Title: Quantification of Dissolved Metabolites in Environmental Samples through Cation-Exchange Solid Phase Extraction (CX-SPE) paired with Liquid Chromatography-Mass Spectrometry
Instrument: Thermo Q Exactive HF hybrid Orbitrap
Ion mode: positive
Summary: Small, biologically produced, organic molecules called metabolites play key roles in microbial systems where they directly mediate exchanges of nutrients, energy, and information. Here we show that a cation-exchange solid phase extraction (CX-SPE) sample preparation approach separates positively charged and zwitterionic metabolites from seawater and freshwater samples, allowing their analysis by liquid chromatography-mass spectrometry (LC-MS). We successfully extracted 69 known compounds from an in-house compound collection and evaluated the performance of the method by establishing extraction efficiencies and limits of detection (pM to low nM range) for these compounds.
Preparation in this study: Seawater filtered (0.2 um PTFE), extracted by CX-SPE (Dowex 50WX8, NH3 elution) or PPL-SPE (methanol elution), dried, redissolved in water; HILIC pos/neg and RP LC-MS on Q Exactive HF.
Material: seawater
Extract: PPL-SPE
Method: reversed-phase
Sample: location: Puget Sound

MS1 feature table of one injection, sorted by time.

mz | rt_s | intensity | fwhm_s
188.564 | 426 | 3.8e5 | 7
242.175 | 426 | 6.2e4 | 3
350.175 | 427 | 8.2e4 | 18
361.144 | 427 | 7.6e4 | 7
229.144 | 427 | 2.4e5 | 3
274.202 | 427 | 1.1e5 | 3
241.144 | 427 | 7.2e4 | 3
159.081 | 429 | 2.0e5 | 3
298.084 | 429 | 1.5e5 | 3
279.040 | 429 | 1.4e5 | 3
320.066 | 429 | 1.2e5 | 3
203.128 | 430 | 6.5e4 | 3
188.564 | 430 | 4.5e5 | 8
201.149 | 430 | 2.5e5 | 2
163.112 | 430 | 9.6e4 | 5
223.131 | 431 | 6.8e4 | 2
336.160 | 432 | 2.5e5 | 8
94.547 | 432 | 7.5e4 | 13
256.046 | 432 | 1.8e5 | 24
181.122 | 432 | 1.1e5 | 4
338.218 | 432 | 1.1e5 | 3
305.175 | 432 | 7.1e4 | 9
189.589 | 433 | 6.7e4 | 3
230.175 | 433 | 2.3e5 | 3
217.144 | 433 | 1.5e5 | 3
199.133 | 433 | 1.1e5 | 4
169.076 | 433 | 1.0e5 | 2
337.144 | 433 | 8.6e4 | 3
153.128 | 433 | 7.0e4 | 4
212.165 | 434 | 2.7e5 | 3
207.138 | 434 | 6.0e4 | 4
365.196 | 434 | 6.9e4 | 22
177.091 | 435 | 3.1e5 | 3
216.097 | 435 | 1.3e5 | 20
260.114 | 435 | 1.1e5 | 60
364.191 | 435 | 1.7e5 | 10
111.021 | 436 | 3.6e5 | 213
257.081 | 438 | 6.8e4 | 3
220.079 | 438 | 1.1e5 | 40
187.076 | 438 | 6.0e4 | 4
111.021 | 439 | 3.5e5 | 12
320.165 | 439 | 1.2e5 | 13
199.566 | 439 | 1.0e5 | 43
312.196 | 440 | 1.3e5 | 11
181.041 | 440 | 1.2e5 | 2
223.064 | 440 | 2.4e5 | 5
139.112 | 441 | 1.3e5 | 4
157.123 | 441 | 9.2e4 | 5
157.029 | 442 | 1.5e5 | 441
229.086 | 442 | 1.3e5 | 41
151.148 | 443 | 9.3e4 | 3
218.154 | 443 | 4.2e5 | 3
216.196 | 444 | 1.4e5 | 3
211.133 | 444 | 7.8e4 | 4
268.181 | 445 | 8.4e4 | 3
194.154 | 446 | 8.2e4 | 3
188.564 | 446 | 4.3e5 | 9
155.994 | 448 | 1.1e5 | 574
350.176 | 448 | 1.7e5 | 6
422.197 | 448 | 7.0e4 | 8
149.024 | 449 | 3.7e5 | 4
223.097 | 449 | 1.1e5 | 4
241.228 | 450 | 9.8e4 | 3
334.181 | 451 | 8.2e4 | 5
287.164 | 451 | 7.6e4 | 3
235.076 | 451 | 6.4e4 | 5
286.157 | 452 | 2.5e5 | 3
111.021 | 452 | 3.5e5 | 11
384.181 | 452 | 1.7e5 | 5
237.149 | 452 | 1.2e5 | 4
331.133 | 453 | 3.4e5 | 6
102.027 | 453 | 7.5e4 | 5
372.160 | 453 | 6.1e4 | 5
142.034 | 453 | 1.5e5 | 110
177.091 | 453 | 1.2e5 | 4
113.060 | 455 | 3.6e5 | 3
288.181 | 455 | 1.1e5 | 3
265.105 | 456 | 2.2e5 | 3
172.170 | 456 | 1.7e5 | 4
247.246 | 456 | 8.0e4 | 20
246.243 | 457 | 4.7e5 | 21
181.048 | 457 | 1.0e5 | 50
228.015 | 457 | 6.1e4 | 3
181.090 | 459 | 1.2e5 | 35
205.123 | 459 | 6.4e4 | 3
243.243 | 459 | 1.4e5 | 3
197.154 | 459 | 7.4e4 | 5
115.958 | 459 | 6.8e4 | 169
177.091 | 459 | 1.1e5 | 5
214.180 | 460 | 1.7e5 | 13
145.170 | 460 | 7.0e4 | 190
222.533 | 461 | 6.9e4 | 7
158.986 | 461 | 6.0e4 | 296
102.092 | 461 | 2.1e5 | 15
114.039 | 461 | 7.8e4 | 24
113.036 | 462 | 8.7e4 | 32
259.148 | 463 | 2.8e5 | 6
136.062 | 463 | 1.6e5 | 728
228.062 | 463 | 1.5e5 | 4
329.040 | 463 | 1.4e5 | 5
